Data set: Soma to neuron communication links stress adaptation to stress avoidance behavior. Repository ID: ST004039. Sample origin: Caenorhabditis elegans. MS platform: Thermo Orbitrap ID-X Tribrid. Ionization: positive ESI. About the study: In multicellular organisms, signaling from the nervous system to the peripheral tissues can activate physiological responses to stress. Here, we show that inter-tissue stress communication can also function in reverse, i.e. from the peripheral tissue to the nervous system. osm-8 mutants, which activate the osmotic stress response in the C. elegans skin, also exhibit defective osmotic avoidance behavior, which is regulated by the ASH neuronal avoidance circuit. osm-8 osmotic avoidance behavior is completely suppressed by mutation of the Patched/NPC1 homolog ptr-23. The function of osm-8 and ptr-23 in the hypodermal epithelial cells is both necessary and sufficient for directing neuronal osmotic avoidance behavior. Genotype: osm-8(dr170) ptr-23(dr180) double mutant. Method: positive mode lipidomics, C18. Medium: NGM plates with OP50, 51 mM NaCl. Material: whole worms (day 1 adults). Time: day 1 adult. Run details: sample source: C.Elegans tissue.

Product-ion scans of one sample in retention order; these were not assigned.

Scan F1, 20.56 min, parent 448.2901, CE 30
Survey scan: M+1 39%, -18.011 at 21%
No.|Product m/z|RelativeIntensity
1|74.096|100
2|88.112|1000
3|102.127|337
4|103.559|85
5|103.721|92
6|118.280|84

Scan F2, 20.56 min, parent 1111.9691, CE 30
No.|Product m/z|RelativeIntensity
1|126.601|825
2|144.568|792
3|273.970|831
4|310.311|1000
5|323.466|851
6|395.863|729

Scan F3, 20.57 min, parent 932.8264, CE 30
No.|Product m/z|RelativeIntensity
1|102.128|342
2|105.070|406
3|109.101|713
4|117.070|420
5|119.085|539
6|121.102|842
7|131.086|450
8|149.131|382
9|189.163|403
10|203.180|521
11|327.289|621
12|589.534|629
13|613.512|669
14|617.554|1000
15|619.534|816
16|854.133|354
17|918.317|424

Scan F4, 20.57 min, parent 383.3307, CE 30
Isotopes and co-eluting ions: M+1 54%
No.|Product m/z|RelativeIntensity
1|64.188|155
2|81.852|151
3|154.192|138
4|383.329|1000

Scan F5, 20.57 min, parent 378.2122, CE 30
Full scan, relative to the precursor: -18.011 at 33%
No.|Product m/z|RelativeIntensity
1|50.334|345
2|51.384|342
3|72.665|354
4|79.224|335
5|81.035|336
6|88.112|1000
7|89.181|325
8|242.806|357

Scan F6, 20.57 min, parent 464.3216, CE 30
No.|Product m/z|RelativeIntensity
1|74.096|1000
2|88.112|702
3|102.128|496
4|114.847|104

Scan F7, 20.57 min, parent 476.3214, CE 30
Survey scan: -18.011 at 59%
No.|Product m/z|RelativeIntensity
1|51.857|146
2|55.413|164
3|56.606|155
4|57.136|147
5|57.751|184
6|58.583|142
7|58.659|172
8|71.729|146
9|88.112|1000
10|96.949|181
11|102.127|771
12|153.785|166
13|213.605|219
14|356.479|174

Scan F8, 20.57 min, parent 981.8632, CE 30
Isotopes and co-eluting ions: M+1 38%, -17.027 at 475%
No.|Product m/z|RelativeIntensity
1|133.873|925
2|155.402|1000
3|291.484|882
4|339.883|972
5|476.063|974

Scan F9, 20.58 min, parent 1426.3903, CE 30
No.|Product m/z|RelativeIntensity
1|149.046|1000
2|221.084|892
3|365.020|736
4|695.427|729

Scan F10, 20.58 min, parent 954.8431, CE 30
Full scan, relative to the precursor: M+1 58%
No.|Product m/z|RelativeIntensity
1|102.127|1000
2|103.131|223
3|189.028|123
4|193.110|108
5|367.380|123
6|497.607|121
7|617.552|371

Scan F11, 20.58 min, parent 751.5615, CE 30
No.|Product m/z|RelativeIntensity
1|88.112|1000
2|89.115|138
3|154.155|32
4|341.712|33
5|384.995|38

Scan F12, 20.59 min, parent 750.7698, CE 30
No.|Product m/z|RelativeIntensity
1|88.112|1000
2|135.904|22
3|286.223|21
4|350.052|18

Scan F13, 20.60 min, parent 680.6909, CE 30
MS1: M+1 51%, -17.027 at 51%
No.|Product m/z|RelativeIntensity
1|88.112|1000
2|99.432|314
3|112.189|367
4|115.486|335
5|124.686|336
6|150.318|391
7|173.047|340
8|233.581|399
9|243.433|301
10|247.051|323
11|318.502|336

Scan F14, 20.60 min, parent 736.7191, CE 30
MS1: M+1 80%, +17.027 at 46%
No.|Product m/z|RelativeIntensity
1|84.959|336
2|88.112|1000
3|125.040|377
4|150.142|318

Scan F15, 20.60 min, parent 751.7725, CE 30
No.|Product m/z|RelativeIntensity
1|88.112|1000
2|89.116|165
3|102.128|50
4|197.015|47

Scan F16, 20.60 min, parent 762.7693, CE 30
No.|Product m/z|RelativeIntensity
1|83.966|916
2|88.111|903
3|88.925|925
4|100.077|1000
5|302.727|924
6|330.888|997
7|563.568|915

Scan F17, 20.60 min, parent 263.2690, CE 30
No.|Product m/z|RelativeIntensity
1|51.049|79
2|102.903|84
3|132.138|1000
4|146.154|193

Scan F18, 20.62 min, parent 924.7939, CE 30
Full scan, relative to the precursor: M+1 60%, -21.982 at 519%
No.|Product m/z|RelativeIntensity
1|97.322|994
2|199.100|989
3|250.385|854
4|586.916|1000

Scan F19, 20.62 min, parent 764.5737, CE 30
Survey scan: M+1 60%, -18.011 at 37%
No.|Product m/z|RelativeIntensity
1|88.112|86
2|102.128|1000
3|118.734|23
4|122.633|23

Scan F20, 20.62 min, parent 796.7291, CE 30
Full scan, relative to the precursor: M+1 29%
No.|Product m/z|RelativeIntensity
1|95.085|322
2|109.101|440
3|536.477|404
4|537.483|1000
5|538.482|762

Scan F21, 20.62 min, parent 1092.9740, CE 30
No.|Product m/z|RelativeIntensity
1|248.456|930
2|489.553|1000

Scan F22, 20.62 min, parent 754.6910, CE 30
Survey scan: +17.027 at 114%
No.|Product m/z|RelativeIntensity
1|88.112|1000
2|89.962|502
3|95.085|609
4|495.441|804
5|509.455|730

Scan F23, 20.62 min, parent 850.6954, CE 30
No.|Product m/z|RelativeIntensity
1|177.139|161
2|196.164|182
3|237.447|185
4|850.703|1000

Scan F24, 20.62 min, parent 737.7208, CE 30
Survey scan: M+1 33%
No.|Product m/z|RelativeIntensity
1|163.673|940
2|167.019|1000

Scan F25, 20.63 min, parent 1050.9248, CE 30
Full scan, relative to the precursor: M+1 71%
No.|Product m/z|RelativeIntensity
1|597.483|931
2|711.323|1000

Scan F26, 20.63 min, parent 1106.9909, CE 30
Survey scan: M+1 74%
No.|Product m/z|RelativeIntensity
1|127.566|822
2|133.689|828
3|349.159|1000

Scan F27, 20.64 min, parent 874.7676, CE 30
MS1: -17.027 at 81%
No.|Product m/z|RelativeIntensity
1|95.086|1000
2|96.088|545
3|172.047|492
4|245.288|538
5|557.565|489
6|587.494|630
7|588.499|953
8|589.509|593

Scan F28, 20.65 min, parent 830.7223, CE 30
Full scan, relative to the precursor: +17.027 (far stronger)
No.|Product m/z|RelativeIntensity
1|121.101|495
2|184.073|925
3|192.807|481
4|398.331|522
5|545.458|1000
6|547.479|812
7|573.482|762
8|575.506|690

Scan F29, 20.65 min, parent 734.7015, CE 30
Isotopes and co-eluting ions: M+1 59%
No.|Product m/z|RelativeIntensity
1|78.106|805
2|95.085|891
3|97.101|1000
4|111.117|999
5|111.130|751

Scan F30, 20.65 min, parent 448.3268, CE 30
No.|Product m/z|RelativeIntensity
1|88.112|1000
2|90.332|117
3|90.423|115
4|96.272|102
5|102.128|288
6|234.977|126

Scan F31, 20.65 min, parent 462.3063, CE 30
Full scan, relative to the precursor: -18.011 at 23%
No.|Product m/z|RelativeIntensity
1|88.112|1000
2|102.127|439
3|152.179|89
4|274.138|102

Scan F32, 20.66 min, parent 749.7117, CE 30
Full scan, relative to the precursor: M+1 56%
No.|Product m/z|RelativeIntensity
1|80.765|64
2|82.365|60
3|88.112|1000
4|158.724|63
5|198.597|68
6|604.625|90
7|678.188|58

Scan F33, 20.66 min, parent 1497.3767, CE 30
No.|Product m/z|RelativeIntensity
1|196.102|269
2|221.084|839
3|225.043|568
4|239.096|582
5|281.050|451
6|299.063|1000
7|341.016|298
8|355.072|803
9|359.034|405
10|688.857|277
11|822.709|294

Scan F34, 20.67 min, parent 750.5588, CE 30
No.|Product m/z|RelativeIntensity
1|88.112|1000
2|105.758|28
3|141.426|27

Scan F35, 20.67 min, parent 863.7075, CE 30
No.|Product m/z|RelativeIntensity
1|93.076|41
2|95.969|47
3|102.127|40
4|109.101|41
5|137.133|39
6|609.492|49
7|752.816|36
8|863.708|1000

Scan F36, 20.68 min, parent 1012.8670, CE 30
No.|Product m/z|RelativeIntensity
1|233.755|196
2|310.311|711
3|326.202|198
4|469.267|219
5|591.571|344
6|605.586|1000
7|912.566|237

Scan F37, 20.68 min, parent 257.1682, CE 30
No.|Product m/z|RelativeIntensity
1|53.994|121
2|54.083|114
3|72.953|110
4|121.102|130
5|141.082|127
6|175.090|176
7|257.168|1000

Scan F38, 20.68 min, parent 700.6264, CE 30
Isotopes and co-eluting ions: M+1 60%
No.|Product m/z|RelativeIntensity
1|102.127|326
2|143.016|1000
3|242.973|209
4|312.763|212
5|423.124|281
6|446.374|251
7|539.361|219

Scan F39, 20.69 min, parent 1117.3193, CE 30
No.|Product m/z|RelativeIntensity
1|135.701|967
2|496.460|1000
3|525.153|971

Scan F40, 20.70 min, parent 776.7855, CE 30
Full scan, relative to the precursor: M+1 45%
No.|Product m/z|RelativeIntensity
1|88.112|1000
2|89.060|528
3|96.981|390
4|151.042|367
5|177.113|488
6|536.183|388

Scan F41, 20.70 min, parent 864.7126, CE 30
No.|Product m/z|RelativeIntensity
1|102.128|182
2|577.516|326
3|590.537|125
4|619.552|117
5|864.716|1000

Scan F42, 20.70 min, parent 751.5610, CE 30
No.|Product m/z|RelativeIntensity
1|79.087|40
2|88.112|1000
3|89.115|57
4|222.911|43
5|258.087|44
6|599.310|43

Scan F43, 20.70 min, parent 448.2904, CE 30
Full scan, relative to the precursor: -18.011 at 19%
No.|Product m/z|RelativeIntensity
1|88.112|1000
2|102.128|253
3|299.938|101
4|359.369|96

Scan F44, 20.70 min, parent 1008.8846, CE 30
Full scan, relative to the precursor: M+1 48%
No.|Product m/z|RelativeIntensity
1|230.563|903
2|363.702|951
3|465.858|1000

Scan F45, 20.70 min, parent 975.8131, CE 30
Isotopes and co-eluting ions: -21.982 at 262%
No.|Product m/z|RelativeIntensity
1|102.128|1000
2|137.009|504
3|335.763|396
4|421.993|419
5|908.864|444

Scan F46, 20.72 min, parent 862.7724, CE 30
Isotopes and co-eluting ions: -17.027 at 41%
No.|Product m/z|RelativeIntensity
1|111.044|769
2|497.817|582
3|575.496|619
4|576.501|1000

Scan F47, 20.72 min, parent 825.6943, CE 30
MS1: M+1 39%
No.|Product m/z|RelativeIntensity
1|97.102|29
2|97.988|37
3|123.117|35
4|157.953|36
5|169.001|32
6|184.071|35
7|272.873|35
8|345.057|34
9|355.131|31
10|535.465|54
11|557.452|51
12|561.488|45
13|583.478|51
14|761.167|33
15|825.693|1000

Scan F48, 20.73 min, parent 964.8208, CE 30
No.|Product m/z|RelativeIntensity
1|163.880|874
2|189.935|796
3|209.879|1000
4|581.544|784

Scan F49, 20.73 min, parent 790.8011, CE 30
No.|Product m/z|RelativeIntensity
1|88.112|1000
2|89.060|36
3|102.128|18
4|133.086|46
5|163.081|21
6|184.074|55
7|351.036|18
8|366.036|19

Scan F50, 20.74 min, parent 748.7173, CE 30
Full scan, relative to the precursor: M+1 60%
No.|Product m/z|RelativeIntensity
1|85.101|343
2|87.991|372
3|88.112|468
4|89.060|369
5|97.101|1000
6|111.117|781
7|146.911|299
8|269.730|298
9|320.938|399
10|369.762|308
11|671.409|370

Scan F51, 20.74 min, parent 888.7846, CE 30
No.|Product m/z|RelativeIntensity
1|93.070|759
2|95.086|829
3|107.085|913
4|124.950|746
5|143.812|645
6|592.534|1000
7|593.539|791
8|602.515|868
9|695.620|785
